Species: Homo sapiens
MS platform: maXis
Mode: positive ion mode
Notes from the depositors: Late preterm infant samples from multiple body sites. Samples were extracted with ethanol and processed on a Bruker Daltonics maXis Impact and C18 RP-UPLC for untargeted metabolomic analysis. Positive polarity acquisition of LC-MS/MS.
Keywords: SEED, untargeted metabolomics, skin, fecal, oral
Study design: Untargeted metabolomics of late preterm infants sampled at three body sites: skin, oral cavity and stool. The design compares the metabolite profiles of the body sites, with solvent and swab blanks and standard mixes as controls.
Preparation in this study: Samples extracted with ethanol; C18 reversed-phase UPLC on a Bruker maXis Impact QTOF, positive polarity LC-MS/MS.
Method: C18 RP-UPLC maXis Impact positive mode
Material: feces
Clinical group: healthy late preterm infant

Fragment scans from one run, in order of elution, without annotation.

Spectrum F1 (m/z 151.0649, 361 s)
m/z	RA
77.0401	23
95.0498	32
96.0531	4
105.0353	100
106.0383	17
149.0596	18

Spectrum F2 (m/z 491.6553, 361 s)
m/z	RA
105.0339	37
106.0373	3
149.0595	59
150.0632	6
179.0014	3
197.0120	6
215.0223	10
267.0532	6
285.0638	9
334.0963	100
335.0986	12
345.0649	4
371.0802	12
389.0905	9
475.1065	27
476.1103	8

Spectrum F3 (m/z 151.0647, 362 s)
m/z	RA
77.0399	26
95.0498	36
96.0530	4
105.0356	100
106.0384	17
149.0598	17

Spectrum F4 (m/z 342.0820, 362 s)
m/z	RA
77.0399	3
95.0504	5
105.0340	100
106.0372	8
109.1009	4
133.1012	3
149.0595	58
150.0633	5
150.9842	20
151.1115	4
163.0744	20
168.9933	8
176.9995	6
194.9756	3
195.0098	11
212.9832	17
230.9957	6
238.9998	20
265.0157	6
283.0264	19

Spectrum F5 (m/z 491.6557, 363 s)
m/z	RA
105.0340	40
106.0372	3
149.0596	58
150.0632	6
179.0010	4
197.0118	6
215.0224	10
267.0533	6
285.0641	9
334.0965	100
335.0992	12
345.0651	3
371.0800	12
389.0901	9
475.1065	26
476.1095	7

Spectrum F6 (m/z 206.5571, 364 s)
m/z	RA
77.0395	10
95.0510	16
105.0339	100
117.0024	9
150.9855	10
160.9903	19
168.9895	11
179.0007	44
184.0039	9
197.0114	66
199.0187	6

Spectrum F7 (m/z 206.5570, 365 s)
m/z	RA
77.0411	11
95.0506	14
105.0344	100
106.0384	6
117.0021	6
160.9909	20
168.9956	6
179.0013	40
197.0120	78
202.0169	6

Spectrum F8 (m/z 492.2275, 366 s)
m/z	RA
104.1073	6
105.0339	41
149.0595	61
150.0631	6
184.0734	27
197.0126	7
215.0224	11
267.0535	7
285.0652	9
326.1652	5
334.0966	100
335.0991	10
335.1687	4
345.0636	3
355.2140	4
371.0822	10
373.2273	9
389.0905	10
475.1061	27
476.1111	6

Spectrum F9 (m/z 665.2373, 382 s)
m/z	RA
337.1045	76
338.1080	15
339.1102	3
351.1205	100
352.1237	22
353.1262	3

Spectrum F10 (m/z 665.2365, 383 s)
m/z	RA
335.2182	4
337.1048	75
338.1062	15
351.1204	100
352.1230	24
365.1392	3
371.2115	3
663.4283	7

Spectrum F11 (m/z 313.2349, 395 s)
m/z	RA
105.0340	37
149.0598	100
150.0639	5
313.2348	12

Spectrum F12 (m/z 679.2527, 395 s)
m/z	RA
335.1904	6
337.1049	100
338.1079	21
353.1997	5
365.1363	62
366.1393	15

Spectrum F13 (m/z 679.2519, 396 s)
m/z	RA
335.1891	4
337.1050	100
338.1082	20
353.2011	3
365.1365	65
366.1401	14

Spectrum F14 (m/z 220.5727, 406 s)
m/z	RA
77.0402	13
95.0503	23
105.0347	100
106.0389	8
150.9872	10
160.9899	16
163.0767	4
168.9940	10
179.0024	40
180.0069	7
197.0127	54
215.0224	72
216.0252	7

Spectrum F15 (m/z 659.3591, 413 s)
m/z	RA
89.0601	4
121.0647	4
133.0863	10
177.1111	4
247.2044	4
317.2105	4
365.1360	100
366.1399	20

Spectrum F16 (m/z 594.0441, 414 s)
m/z	RA
71.0886	10
87.0450	11
89.0616	67
102.0689	22
121.0655	48
124.0823	19
133.0873	100
144.0786	31
147.0817	19
163.1139	10
165.0923	16
166.0935	28
177.1133	50
247.2081	60
291.2334	23
363.1806	14
407.2086	32
451.2368	42
495.2628	31
539.2917	11
591.4134	20
592.3579	12

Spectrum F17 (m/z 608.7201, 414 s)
m/z	RA
89.0619	14
102.0697	4
121.0660	9
124.0833	4
133.0873	22
144.0781	7
147.0815	4
165.0935	5
166.0931	6
177.1141	12
188.1048	4
221.1403	5
247.2079	11
291.2369	5
317.2096	3
407.2068	7
451.2347	9
495.2633	7
605.4317	100
606.4344	59

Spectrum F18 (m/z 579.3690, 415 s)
m/z	RA
71.0883	15
80.0561	13
89.0618	70
102.0695	18
121.0668	41
124.0833	21
133.0873	100
144.0784	30
146.0967	14
147.0827	18
165.0928	19
166.0918	23
177.1139	51
221.1388	16
247.2089	46
291.2333	28
363.1803	15
407.2052	32
451.2371	41
452.2383	12
495.2608	26
539.2872	12
577.3817	16

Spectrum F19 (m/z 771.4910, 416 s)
m/z	RA
85.1044	2
87.0467	2
89.0628	8
102.0708	2
121.0675	4
124.0843	2
131.0738	2
133.0890	18
134.0920	1
144.0803	5
146.0978	2
147.0832	2
155.1026	2
165.0950	3
166.0938	4
175.1010	1
177.1161	8
188.1075	3
199.1289	1
210.1223	2
221.1434	3
232.1371	1
247.2109	10
248.2154	2
273.2270	1
291.2382	8
292.2417	2
363.1861	2
407.2130	3
451.2399	4
452.2440	1
495.2685	3
768.4731	7
768.9818	8
769.4909	4
771.4814	100

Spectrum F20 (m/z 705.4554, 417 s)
m/z	RA
85.1052	10
87.0473	11
89.0629	51
102.0707	15
121.0679	29
124.0844	18
131.0738	7
133.0894	100
134.0924	8
144.0813	28
146.0984	14
147.0845	17
149.0993	10
155.1043	14
165.0954	23
166.0958	22
177.1172	61
188.1085	9
209.1225	7
210.1244	10
221.1444	13
232.1366	7
247.2120	61
248.2155	12
273.2283	7
291.2391	43
292.2429	10
365.1456	37
366.1492	7
407.2154	19
451.2426	21
495.2708	15
702.4346	59
702.9377	51
703.4426	26
703.9396	9

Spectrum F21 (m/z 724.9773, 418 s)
m/z	RA
85.1042	8
87.0474	9
89.0631	50
102.0723	10
117.0943	6
121.0685	26
124.0841	12
131.0737	9
133.0896	100
144.0818	23
146.0989	9
147.0851	14
149.1001	8
155.1035	11
165.0959	19
166.0950	21
175.1015	7
177.1168	52
188.1079	14
193.1270	5
210.1238	9
221.1445	13
232.1370	8
247.2121	61
248.2149	11
273.2294	7
291.2391	47
292.2428	10
363.1888	7
407.2168	20
451.2415	19
452.2477	6
495.2697	12
539.2990	6
721.4926	14
722.4941	11

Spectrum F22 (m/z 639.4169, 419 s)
m/z	RA
73.0319	5
85.1047	9
87.0478	11
89.0634	45
102.0717	17
121.0681	37
124.0851	14
133.0896	88
134.0941	7
144.0816	22
146.0983	7
147.0847	18
149.1008	8
155.1050	10
165.0958	21
166.0955	21
177.1163	41
188.1081	10
209.1237	7
210.1229	6
221.1458	9
247.2122	56
248.2161	12
291.2398	33
292.2430	7
363.1882	8
407.2149	17
451.2443	20
495.2696	14
636.3937	100
636.8969	67
637.3978	33
637.8961	10

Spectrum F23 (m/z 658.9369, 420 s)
m/z	RA
85.1039	8
87.0471	9
89.0633	55
102.0710	14
121.0684	35
124.0849	15
131.0743	9
133.0898	100
134.0948	7
144.0809	24
146.0986	7
147.0846	19
149.1002	11
155.1035	10
163.1151	9
165.0953	20
166.0950	20
177.1167	46
188.1084	10
210.1246	8
221.1448	16
247.2129	63
248.2166	9
291.2403	45
292.2444	8
363.1869	7
365.1465	9
407.2144	18
451.2424	20
452.2474	6
495.2685	17
539.2912	6

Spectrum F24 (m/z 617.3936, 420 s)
m/z	RA
85.1044	1
89.0629	6
102.0711	2
121.0684	5
124.0848	2
133.0897	8
144.0811	2
146.0982	1
147.0846	2
149.1010	1
165.0957	2
166.0946	2
177.1169	4
221.1450	1
247.2125	6
248.2155	1
291.2401	3
292.2440	1
331.9623	1
393.9794	2
407.2148	2
413.9890	1
415.9841	1
451.2421	2
455.9991	2
476.0067	2
478.0023	4
495.2701	1
540.0214	10
558.0314	3
614.3796	12
614.8809	8
615.3852	4
615.8843	1
617.3883	100

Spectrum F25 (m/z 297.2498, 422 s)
m/z	RA
67.0578	10
79.0574	6
81.0737	33
83.0524	5
83.0896	4
91.0566	6
93.0732	12
95.0884	38
97.1047	4
105.0470	4
105.0714	3
107.0888	11
109.1051	27
113.0631	4
119.0883	7
121.1042	6
123.1208	5
127.1157	7
131.0899	5
133.1055	5
135.1204	18
137.0973	3
137.1370	4
147.1202	5
149.1360	7
153.1310	5
155.1468	28
156.1503	4
161.1356	3
169.1268	100
170.1304	10
173.1380	4
179.1483	3
181.1620	3
251.2435	4
279.2395	12

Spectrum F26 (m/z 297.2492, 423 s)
m/z	RA
67.0580	12
69.0739	7
79.0574	14
81.0733	46
83.0518	5
83.0880	10
91.0571	12
93.0727	25
95.0883	57
96.0912	6
97.1032	13
105.0719	9
107.0880	26
109.1044	43
119.0885	8
121.1043	16
123.1194	14
125.1022	6
127.1150	9
131.0877	7
135.1193	22
137.1367	7
139.1143	6
145.1038	7
147.1210	11
149.1351	7
153.1313	11
155.1476	24
169.1265	100
169.1616	15
170.1292	9
173.1353	6
181.1632	6
183.1421	31
251.2428	10
279.2393	8

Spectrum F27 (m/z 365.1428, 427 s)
m/z	RA
71.0879	5
133.0861	7
195.1263	7
241.2175	6
243.1010	12
362.7436	8
365.1437	100

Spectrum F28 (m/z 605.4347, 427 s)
m/z	RA
85.1061	1
89.0627	2
102.0709	1
133.0893	3
144.0794	1
166.0940	1
177.1160	2
233.0831	1
247.2121	1
261.1162	1
291.2398	1
319.2342	1
341.3123	1
342.3165	1
365.1429	1
381.1010	1
409.3542	1
445.3782	1
452.2399	1
602.2191	6
602.3713	1
603.2233	2
603.3824	2
605.4352	100

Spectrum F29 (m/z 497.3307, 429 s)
m/z	RA
71.0872	2
85.1029	2
89.0626	7
95.0869	1
105.0715	1
131.0734	1
133.0888	8
161.1345	1
166.0950	1
177.1148	4
221.1426	1
241.2206	7
242.2267	2
251.0807	1
333.1947	1
371.2174	1
375.2104	2
415.1865	1
433.1980	1
472.3066	2
494.2355	1
494.3239	17
494.8234	12
495.3260	10
495.8242	1
497.3304	100

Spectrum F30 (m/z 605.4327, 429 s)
m/z	RA
85.1030	1
87.0476	1
89.0629	2
90.0644	1
102.0681	1
121.0669	1
123.0813	1
124.0800	1
133.0888	5
134.0928	1
144.0803	2
151.0799	1
166.0941	1
177.1160	2
221.1420	1
247.2107	1
261.1121	1
261.2237	1
267.1746	1
342.3132	1
365.1427	3
425.3466	1
445.3736	1
549.3431	1
602.2198	3
602.3807	4
602.8799	4
603.2159	2
603.3834	5
603.8849	1
605.4362	100

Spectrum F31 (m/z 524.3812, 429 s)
m/z	RA
86.0991	3
104.1096	24
125.0025	5
133.0887	5
184.0767	100
185.0801	7
241.2207	6
258.1162	3
341.3105	21
342.3136	4
506.3696	5
521.3195	7
522.3221	6
524.3827	21

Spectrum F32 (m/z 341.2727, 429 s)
m/z	RA
95.0871	3
105.0360	100
106.0376	4
163.0313	3
163.0785	98
164.0805	7
207.0576	6
233.0751	4
251.0825	6
277.1013	5
339.2293	5
341.2719	85

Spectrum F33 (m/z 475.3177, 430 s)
m/z	RA
89.0623	4
133.0885	4
472.3084	9
472.8117	7
473.3546	100
475.3166	40

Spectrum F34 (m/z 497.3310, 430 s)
m/z	RA
71.0889	1
85.1041	2
87.0463	1
89.0629	7
117.0946	1
133.0882	9
144.0813	1
177.1147	4
184.0779	1
207.0579	1
221.1394	1
241.2207	6
242.2241	1
251.0858	2
277.1003	1
333.1957	1
375.2002	1
433.1981	1
472.3040	1
494.3203	15
494.8242	16
495.3295	5
495.8228	1
497.3302	100

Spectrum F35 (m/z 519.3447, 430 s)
m/z	RA
89.0622	4
133.0881	7
184.0764	9
516.3337	13
516.8367	9
517.3818	100
519.3436	87

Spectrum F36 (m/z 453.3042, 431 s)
m/z	RA
71.0893	2
73.0316	3
80.0581	2
85.1049	3
89.0623	18
109.1057	2
121.1012	2
123.0839	2
124.0834	2
133.0884	17
135.1208	2
137.0995	2
139.1166	2
144.0795	2
177.1140	7
207.0566	2
233.0727	4
241.2216	9
251.0834	3
275.1169	3
277.0977	3
296.7004	2
371.2161	2
428.2801	4
428.7773	2
450.2941	48
450.7972	33
451.2985	14
451.7965	2
453.3030	100

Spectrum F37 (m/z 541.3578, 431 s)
m/z	RA
85.1040	2
89.0619	7
102.0581	1
124.0832	2
133.0881	7
144.0801	2
166.0913	1
177.1168	4
221.1421	1
241.2204	6
242.2261	1
253.1375	3
254.1454	1
289.1660	1
299.1421	2
333.1955	1
538.3476	12
538.8528	10
539.3522	5
539.6553	1
539.8530	1
541.3575	100

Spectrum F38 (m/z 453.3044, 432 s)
m/z	RA
80.0569	2
85.1033	2
87.0461	2
89.0629	16
133.0886	18
177.1160	7
207.0587	4
241.2201	4
249.1213	2
251.0851	5
275.1118	2
277.1020	4
321.1289	2
365.1532	2
419.2330	2
428.2774	3
428.7855	2
450.2943	59
450.7943	45
451.2951	11
451.7953	2
453.3027	100

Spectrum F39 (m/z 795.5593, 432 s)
m/z	RA
133.0888	1
793.5446	4
795.5610	100

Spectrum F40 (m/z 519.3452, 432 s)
m/z	RA
85.1039	1
89.0622	6
102.0706	2
133.0885	8
134.0913	2
144.0793	2
177.1140	4
184.0766	3
277.1001	1
333.1964	1
516.3346	12
516.8365	12
517.3809	41
519.3435	100
